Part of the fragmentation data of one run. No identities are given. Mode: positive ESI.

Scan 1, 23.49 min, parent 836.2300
652.6008 100
357.0675 67
776.5932 36
221.0845 35
653.6044 34
149.0447 32
356.0702 32
355.0695 31
283.0486 26
281.0514 23
358.0680 23
223.0806 18
299.0620 17
343.0145 17
222.0847 17
301.0584 16
359.0641 15
777.5959 15
417.0360 14
287.0067 14
282.0517 13
300.0630 13

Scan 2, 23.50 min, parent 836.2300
776.5818 100
777.6094 52
357.0480 49
355.0346 25
356.0742 23
358.0582 19
359.1481 17
283.0138 11
281.0998 7
505.1874 7
431.0778 6
430.0942 4
653.6377 4
652.6986 4
282.0449 4
268.9965 4
285.0621 3
507.0808 3
504.2048 3
267.0104 3
343.0575 3
429.1354 3

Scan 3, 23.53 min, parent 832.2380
355.0698 100
221.0843 51
281.0511 50
299.0616 32
149.0448 29
341.0175 27
415.0369 26
285.0098 20
225.0429 18
359.0285 18
239.0950 15
400.9846 12
266.9989 11
147.0655 9
344.9761 8
326.9661 7
429.0877 7
207.0321 6
167.0554 4
418.9958 4

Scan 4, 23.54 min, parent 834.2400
355.0696 100
357.0671 70
221.0843 69
281.0510 69
149.0447 60
299.0618 44
356.0703 44
341.0175 30
415.0357 25
239.0950 24
225.0431 24
285.0104 23
282.0513 19
283.0484 18
223.0807 18
417.0358 17
359.0286 17
343.0151 16
222.0854 16
147.0653 16
266.9993 13
361.0245 13

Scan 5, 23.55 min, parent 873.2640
813.7622 100
854.7468 98
309.3702 59
743.3071 49
812.8497 47
826.9022 46
689.7164 46
843.7179 37
506.3122 32
683.3556 29
814.6568 29
739.7958 27
840.4084 23
197.0969 23
855.7567 22
784.7091 22
748.7436 22
724.6840 21
493.3965 21
811.8428 19
310.3737 18
856.4594 17

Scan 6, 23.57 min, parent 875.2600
815.7618 100
692.6749 54
816.6120 52
516.5479 46
685.6053 31
183.9579 28
571.5164 26
585.4825 25
700.3362 21
692.0703 17
846.6239 15
619.5684 14
604.4420 14
823.7130 12
431.2902 12
311.3446 11
465.5511 11
187.9670 10
743.6362 10
857.5491 10
565.5662 9
678.7391 8

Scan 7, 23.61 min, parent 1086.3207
237.0791 100
238.0795 24
223.0637 15
163.0603 6
311.0975 5
281.0514 5
207.0681 4
225.0422 4
299.0605 4

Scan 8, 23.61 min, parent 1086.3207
1038.0687 100
355.0074 19
237.0360 15
429.0088 9
356.1276 9
238.0977 7
281.0873 7
430.1495 7
503.0953 6
504.0411 4

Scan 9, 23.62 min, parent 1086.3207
1037.0568 100
355.0890 30
236.9954 28
428.9824 18
503.0673 11
280.9868 11
1035.6277 6
371.0067 5
341.0035 5
815.1090 4

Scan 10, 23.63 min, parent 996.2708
237.0792 100
281.0510 13
341.0175 12
355.0695 12
149.0447 8
221.0842 8
299.0614 8
359.0283 7
311.0982 6
223.0635 6
415.0367 6
163.0603 6
225.0428 5
429.0870 4
207.0683 3

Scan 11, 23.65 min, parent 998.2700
237.0792 100
238.0792 22
239.0760 19
281.0501 10
341.0174 9
149.0446 9
221.0843 7
355.0686 6
299.0610 6
163.0607 6
223.0654 6
357.0708 5
225.0431 4
282.0509 4
359.0291 4
356.0681 4
207.0695 4
343.0158 4
360.0346 3

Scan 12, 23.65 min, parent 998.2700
237.0576 100
965.2126 32
238.1772 30
431.0278 21
429.0587 21
239.2018 19
281.1310 16
311.1660 16
505.0832 15
430.0504 12
356.0810 11
503.1624 10
355.0472 9
504.1215 9
357.1281 7
745.6984 7
371.0981 7
385.1684 6
966.0800 6
446.1237 6
207.0425 6
979.7496 6

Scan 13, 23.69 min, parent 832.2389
355.0697 100
221.0842 49
281.0509 48
184.0731 33
149.0448 30
299.0614 30
341.0173 24
415.0365 23
285.0095 18
359.0284 18
225.0427 16
400.9842 13
239.0948 13
266.9989 10
147.0656 8
344.9757 7
429.0893 6
326.9653 5
207.0331 4
418.9963 4
167.0555 3

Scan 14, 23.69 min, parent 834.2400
184.0732 100
355.0699 31
357.0670 22
221.0844 17
281.0512 15
356.0701 15
299.0612 11
149.0448 9
417.0340 7
415.0379 6
416.0379 5
225.0419 5
341.0172 5
282.0523 4
223.0802 4
283.0482 4
239.0954 4
343.0168 4
300.0624 3
222.0840 3
301.0595 3

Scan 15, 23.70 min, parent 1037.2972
755.4445 100
756.4415 44
727.3930 33
728.4565 20
1019.8598 15
402.2620 15
430.2320 8
1018.9309 8
729.4300 5
730.4589 4
731.5605 3
1007.8066 3

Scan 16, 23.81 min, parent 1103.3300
237.0791 100
238.0796 36
239.0756 21
223.0635 7
207.0687 5
311.0974 5
163.0605 4
240.0770 3

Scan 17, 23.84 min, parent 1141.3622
1077.9806 100
838.7453 100
1027.3086 81
1021.7106 74
634.7772 52
885.7043 30
685.3578 27
901.4632 25
1106.8948 18

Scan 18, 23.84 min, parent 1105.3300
237.0792 100
238.0798 48
239.0756 45
240.0766 14
223.0644 8
163.0601 6
207.0690 5
225.0587 5
311.0977 4
224.0630 4
313.0957 4

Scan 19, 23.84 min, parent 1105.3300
1055.9989 100
1054.1880 3

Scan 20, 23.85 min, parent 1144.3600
823.6615 100
824.7161 85
1126.7574 56
810.7446 50
1110.4865 26
1006.8045 26
1043.0526 24
658.7135 22
764.5131 18
1126.0403 14
972.6465 13
1098.1669 12
901.5435 12
1051.6647 12
845.4761 7
640.3673 6
785.7776 6
969.1516 6

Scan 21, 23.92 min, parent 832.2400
184.0732 100
355.0697 85
221.0842 33
281.0511 32
415.0367 21
299.0613 18
341.0175 15
149.0447 14
359.0287 9
429.0883 9
225.0428 9
239.0948 9
285.0097 6
400.9852 6
147.0656 5
207.0320 4
266.9985 3
489.0549 3

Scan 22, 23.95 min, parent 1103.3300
237.0791 100
238.0792 37
239.0753 19
223.0627 6
163.0600 4
311.1003 4
1034.0557 3

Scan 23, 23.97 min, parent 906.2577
355.0698 100
341.0175 83
221.0843 71
359.0284 59
281.0510 52
149.0448 47
225.0428 36
299.0616 36
429.0882 34
285.0095 26
415.0367 21
400.9843 21
239.0950 21
266.9989 15
147.0656 14
184.0731 14
207.0322 12
344.9764 8
418.9944 6
326.9660 6
475.0031 6
295.1027 6

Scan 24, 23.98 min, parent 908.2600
221.0843 100
355.0699 97
341.0174 90
149.0448 75
281.0511 65
359.0285 61
357.0674 57
225.0429 50
356.0706 48
343.0156 45
299.0617 41
342.0182 41
285.0097 34
361.0261 30
239.0950 28
429.0886 27
360.0290 27
431.0868 23
147.0656 23
282.0516 23
222.0849 23
283.0485 21

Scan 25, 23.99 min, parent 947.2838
928.6016 100
912.5833 70
929.7818 49
862.3876 42
901.0301 35
887.7531 31
855.6437 30
917.1287 27
911.2320 26
868.7778 23
828.7392 22
574.6219 22
872.6180 22
583.3848 21
530.4653 18
894.7203 18
889.7162 17
549.4466 16
815.4380 14
897.9713 13
743.5429 13
886.9473 13

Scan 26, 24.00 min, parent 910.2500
357.0670 100
221.0842 96
149.0447 86
343.0149 75
355.0694 70
341.0172 62
361.0251 57
356.0700 55
281.0508 49
225.0428 49
283.0481 46
223.0806 43
342.0180 41
359.0313 37
222.0846 35
431.0858 35
301.0582 32
282.0515 31
358.0676 30
360.0290 29
344.0147 29
285.0099 27

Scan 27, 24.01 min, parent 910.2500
431.0797 100
432.0803 45
357.0676 43
429.0659 43
430.0945 40
433.0507 39
356.0480 25
343.0466 25
355.0485 25
358.0630 16
341.0288 14
342.0242 13
359.1078 12
344.0196 12
893.0256 11
280.9997 9
345.1004 7
283.1760 7
282.1006 7
505.1488 6
327.0669 5
506.1871 4

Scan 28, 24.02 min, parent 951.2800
891.6915 100
933.0997 68
934.0385 68
807.6750 42
922.7896 34
911.7035 31
538.3124 30
866.6698 29
695.6893 28
892.6359 28
808.3918 25
815.3641 24
433.3242 21
788.8601 20
846.6505 20
910.1528 19
765.6583 18
478.5355 18
877.7092 17
235.8604 14
907.6416 14
670.3362 13

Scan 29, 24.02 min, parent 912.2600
357.0677 100
343.0149 98
221.0842 83
149.0448 81
223.0806 72
358.0680 67
361.0265 64
359.0635 56
344.0156 55
283.0485 54
345.0131 48
356.0701 47
151.0415 43
225.0430 43
301.0589 41
222.0851 40
227.0395 40
281.0510 40
355.0701 38
362.0257 36
342.0183 34
363.0242 34

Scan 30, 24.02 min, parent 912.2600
431.0621 100
433.0737 94
432.0732 90
357.0554 52
430.0895 39
358.0707 34
343.0129 33
359.0715 32
434.0494 31
429.0906 27
356.0916 27
355.0658 24
343.9980 19
345.0124 18
435.0547 15
342.0523 15
283.0381 12
341.0164 12
360.0877 11
895.1318 9
361.0547 8
268.9802 8

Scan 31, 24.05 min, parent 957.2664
264.2684 100
282.2789 13
252.2684 12
265.2717 10
616.6375 6
632.6324 5

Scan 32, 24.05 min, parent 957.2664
632.5261 100
614.5534 95
264.2482 66
633.5431 31
615.6223 29
265.2893 14
616.7085 13
938.7941 12
368.3890 9
602.5774 8
939.7615 8
794.4872 8
896.6974 7
617.7086 7
795.7348 6
911.7390 6
910.5851 5
897.8740 5
874.5948 5
875.8212 5
575.1069 4
837.6624 4

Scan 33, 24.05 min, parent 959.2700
874.6966 100
940.8287 41
616.6240 39
634.6808 22
615.5766 20
900.7109 19
941.8362 18
876.6645 16
823.6856 16
633.6414 11
635.7542 11
899.5481 9
837.7793 9
817.7001 8
632.6537 8
838.5197 7
478.5037 6
882.7120 5
266.2401 5
834.5571 5
921.7842 5
796.6954 5

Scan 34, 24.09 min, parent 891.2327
184.0730 100
556.3501 3
465.4738 3

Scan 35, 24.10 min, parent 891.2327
831.6706 100
873.8524 69
872.6302 69
832.6428 56
809.7953 54
184.1306 38
806.6586 32
855.7725 28
830.5082 26
556.4612 26
616.5908 25
810.7072 24
854.7702 22
447.2105 19
882.5090 19
601.4983 19
526.2888 18
858.6088 17
861.2292 14
840.6158 14
766.6278 14
491.2901 12

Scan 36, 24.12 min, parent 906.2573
355.0695 100
341.0172 87
221.0841 67
359.0281 58
281.0508 56
149.0446 47
225.0426 39
299.0613 38
429.0882 33
400.9838 25
285.0092 24
239.0947 22
415.0362 21
207.0321 15
147.0655 15
266.9985 12
295.1034 7
418.9973 6
344.9762 6
167.0559 6
475.0020 5
324.9861 3

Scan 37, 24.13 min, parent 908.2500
355.0695 100
221.0843 98
341.0173 81
149.0447 78
281.0510 68
359.0282 62
343.0157 56
225.0427 47
357.0677 47
299.0613 45
356.0705 43
342.0178 37
361.0266 31
285.0093 30
429.0880 25
239.0952 25
360.0281 24
282.0505 24
431.0859 23
283.0482 22
147.0657 22
222.0853 19

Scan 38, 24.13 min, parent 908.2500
428.9567 100
430.9743 89
430.0052 65
355.0402 56
357.0315 32
356.0018 32
340.9636 25
341.9548 17
343.0104 17
891.0046 15
280.9670 13
504.0480 7
358.9101 7
505.0327 7
266.9894 6
221.0724 5
324.9630 5
268.9065 5
283.0200 5
295.0657 4
299.0014 4
502.9880 4

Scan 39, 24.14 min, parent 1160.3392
1112.0166 100
429.0811 12
355.0235 11
237.0262 8
430.1025 8
503.0193 6
356.0889 6
281.0102 5
1112.7498 4

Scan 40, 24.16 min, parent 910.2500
430.9839 100
356.9732 63
428.9952 53
432.0690 49
429.9935 47
432.9749 46
354.9913 41
355.9827 31
342.9574 22
340.9354 19
358.0184 17
358.9541 15
341.9763 13
282.9966 11
505.0353 10
343.9951 10
893.2585 9
281.0450 8
326.6590 8
416.9772 7
344.9716 7
281.9381 7

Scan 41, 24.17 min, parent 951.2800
866.6935 100
839.7012 70
892.7202 48
933.5591 46
900.8875 43
848.5496 38
787.7214 36
681.6391 35
764.7481 35
865.7286 35
694.6213 34
909.1978 34
931.7195 33
897.8158 31
627.3973 28
660.5291 24
891.6904 23
556.4438 21
733.5383 21
911.6091 21
606.4335 19
605.5425 19

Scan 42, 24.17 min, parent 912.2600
357.0680 100
343.0152 87
221.0842 79
149.0449 74
223.0806 71
358.0674 66
361.0266 63
359.0637 58
283.0483 54
344.0158 51
345.0138 48
225.0429 48
227.0399 46
356.0703 45
363.0233 42
222.0859 39
342.0187 37
301.0608 37
431.0867 37
341.0176 35
151.0414 35
287.0079 33

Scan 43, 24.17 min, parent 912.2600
431.0695 100
433.0261 97
432.0538 92
357.0562 52
358.0558 38
430.1158 37
434.0295 36
359.0478 36
342.9987 32
356.0509 21
355.0618 20
429.0405 20
344.0260 18
345.0190 17
435.1170 15
893.6332 14
283.0353 13
340.9746 13
360.0302 12
341.9637 11
895.2957 10
360.9931 10

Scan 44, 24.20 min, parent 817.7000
183.9845 100
184.9966 26
799.6084 26
185.9624 9

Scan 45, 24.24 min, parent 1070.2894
237.0793 100
238.0795 22
281.0514 13
355.0690 11
341.0152 9
149.0445 9
221.0846 8
223.0634 6
225.0425 6
356.0717 5
311.0940 5
299.0642 5
163.0609 4
285.0103 4
415.0393 3
359.0291 3
207.0688 3
207.0342 3

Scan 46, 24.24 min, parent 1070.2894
237.0157 100
354.9569 56
238.0012 43
1038.0033 30
429.1027 26
1022.1923 23
504.0776 21
312.0610 21
502.9927 20
356.0356 18
430.0411 17
311.1403 17
445.1055 13
281.0153 11
340.9734 10
371.0022 9
281.9531 8
341.8912 8
682.2170 7
372.0516 7
607.1602 7
458.9221 7

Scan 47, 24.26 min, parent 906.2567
184.0732 100
355.0698 65
341.0175 57
221.0843 48
359.0286 38
281.0511 34
149.0448 26
225.0429 25
299.0618 23
429.0885 22
285.0097 18
415.0369 14
239.0950 13
400.9844 13
185.0769 10
266.9986 10
147.0656 8
207.0322 8
344.9759 4
326.9662 4
475.0021 4
124.9998 4

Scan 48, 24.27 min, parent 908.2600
355.0697 100
221.0842 99
341.0173 89
149.0446 88
281.0509 73
359.0282 69
357.0667 66
225.0427 60
184.0731 56
356.0700 53
299.0605 49
343.0150 49
342.0178 42
361.0253 40
285.0099 38
360.0279 35
239.0948 35
429.0879 29
147.0652 29
207.0325 26
282.0516 24
283.0482 24

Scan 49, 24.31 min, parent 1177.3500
237.0792 100
238.0800 35
239.0762 21
514.9029 9
223.0645 8
861.4924 7
655.3701 6
733.3299 6
961.0906 6
1025.4375 6
1100.4708 6
607.4198 6
173.0157 6
129.0293 6
199.2057 6
152.9628 6
145.8195 5
154.1357 5

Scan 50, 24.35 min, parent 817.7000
184.0123 100
799.6726 28
185.0309 28
186.0411 9
817.7017 4

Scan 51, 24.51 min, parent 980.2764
281.0510 100
341.0173 89
221.0842 87
355.0696 79
149.0447 65
359.0283 60
299.0615 58
225.0427 54
415.0366 44
285.0096 29
239.0948 26
147.0656 21
429.0881 21
207.0320 18
400.9839 17
266.9989 15
344.9764 15
326.9654 11
475.0022 9
167.0553 7
295.1035 5
209.0112 5

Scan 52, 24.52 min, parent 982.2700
221.0842 100
281.0512 99
149.0448 98
355.0699 77
341.0176 77
299.0615 64
225.0431 60
359.0285 52
343.0155 36
415.0371 32
147.0655 30
342.0188 29
357.0678 29
285.0099 27
283.0491 27
282.0519 26
239.0945 24
356.0707 24
361.0268 22
207.0320 22
417.0336 22
222.0845 21

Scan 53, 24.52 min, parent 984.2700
149.0448 100
221.0841 96
281.0510 93
343.0152 69
341.0176 68
283.0480 65
357.0673 63
225.0431 59
299.0611 57
355.0696 55
342.0181 48
282.0514 47
361.0264 42
301.0582 42
359.0282 39
300.0619 37
356.0706 36
223.0804 35
239.0946 32
417.0366 32
222.0848 29
360.0287 28

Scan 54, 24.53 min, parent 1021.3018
852.0065 100
1003.8677 81
891.9312 80
649.4982 72
727.5178 61
858.6275 54
936.6727 49
906.0660 31
877.4129 31
667.3345 29
838.4478 26
772.5208 25
451.2519 23
978.9328 20
883.8571 19
1002.6447 17
673.6483 17

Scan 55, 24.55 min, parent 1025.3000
1006.7983 100
723.0305 91
962.7659 77
932.2536 74
991.8539 73
989.0386 70
885.7501 58
965.6648 57
461.5458 44
603.6537 43
816.0881 25
745.6818 23
715.6940 22
871.7406 20
910.8670 12
1007.8498 11

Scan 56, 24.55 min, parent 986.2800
431.0125 100
432.0089 80
282.9949 78
433.0035 78
507.0063 75
506.0403 64
505.0413 57
357.0190 45
280.9846 45
282.0189 39
342.9589 38
430.0242 34
508.0402 34
358.0221 31
283.9459 30
428.9605 29
284.9892 28
358.9802 27
356.0187 26
354.9839 24
343.9799 24
969.0624 23

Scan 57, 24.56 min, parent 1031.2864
983.8268 100
947.7048 83
670.4952 55
939.8091 55
972.7003 46
653.6159 42
996.9521 41
1015.9309 38
402.2079 37
750.4998 35
815.6297 32
974.6859 32
999.8387 30
403.1424 29
724.5486 29
1002.0696 29
714.4033 29
828.7063 28
683.3102 28
995.6101 27
940.7102 27
898.0560 27

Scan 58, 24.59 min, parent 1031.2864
1012.7951 100
988.9130 86
908.1288 69
971.6650 57
970.5869 56
1000.7233 52
858.0233 44
357.9615 43
868.1925 41
997.9577 37
1014.1792 32
995.6982 30
500.3467 30
286.0395 29
984.6839 27
571.2946 27
1014.8127 27
402.1157 24
883.8842 24
832.5517 22
975.3806 22
514.3426 21

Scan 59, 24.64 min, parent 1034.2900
1016.5453 100
1000.6860 96
1001.6223 70
975.6565 46
976.4542 36
1017.6776 30
971.6624 28
724.8332 26
933.9645 25
985.7518 18
999.7869 17
984.7829 17
987.7412 16
960.7993 16
685.4686 15
949.5465 15
973.7130 15
561.8026 13
801.3182 13
874.7806 12
948.7689 12
317.3103 12

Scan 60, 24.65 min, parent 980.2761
281.0509 100
341.0175 87
355.0696 83
221.0842 77
149.0447 70
299.0614 60
359.0282 60
225.0428 53
415.0367 45
285.0092 28
239.0948 27
429.0885 26
147.0655 21
207.0318 18
400.9840 17
266.9990 17
344.9763 14
326.9646 12
167.0554 8
324.9861 6
475.0064 6
209.0116 4

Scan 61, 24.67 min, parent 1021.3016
1003.2726 100
996.7241 90
936.7326 86
1003.8931 81
873.9313 56
372.1629 56
653.8664 55
939.8762 35
310.1709 33
789.6125 24
964.0525 24
851.7332 22
670.5568 18
710.4097 16
885.8270 15
999.2710 13
831.7128 12
977.6412 10
935.3768 9
975.3963 7

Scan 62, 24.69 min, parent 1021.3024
994.6634 100
623.5062 51
938.5396 35
936.2667 26
375.2643 26
265.2505 25
1005.7258 22
403.3298 22
584.4314 21
996.9360 19
1002.3693 17
939.4687 15
989.1088 15
987.7980 14
922.1837 11
980.7361 10
963.7646 10
964.7886 9
416.0391 9
986.6640 9
853.6605 8

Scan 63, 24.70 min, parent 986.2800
431.0217 100
432.0317 90
433.0295 82
282.9980 75
507.0831 70
505.0125 70
357.0164 62
506.0508 59
430.0372 45
283.9939 41
280.9843 41
967.8398 39
342.9847 36
968.8956 36
281.9961 33
507.9804 25
358.0582 25
429.1090 23
359.0184 23
504.0313 21
342.0624 21
300.9935 20

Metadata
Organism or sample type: Homo sapiens
Acquired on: LTQ Velos ETD
Clinical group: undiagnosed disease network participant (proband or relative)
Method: LC-MS/MS lipidomics, positive mode
Material: blood plasma
Study: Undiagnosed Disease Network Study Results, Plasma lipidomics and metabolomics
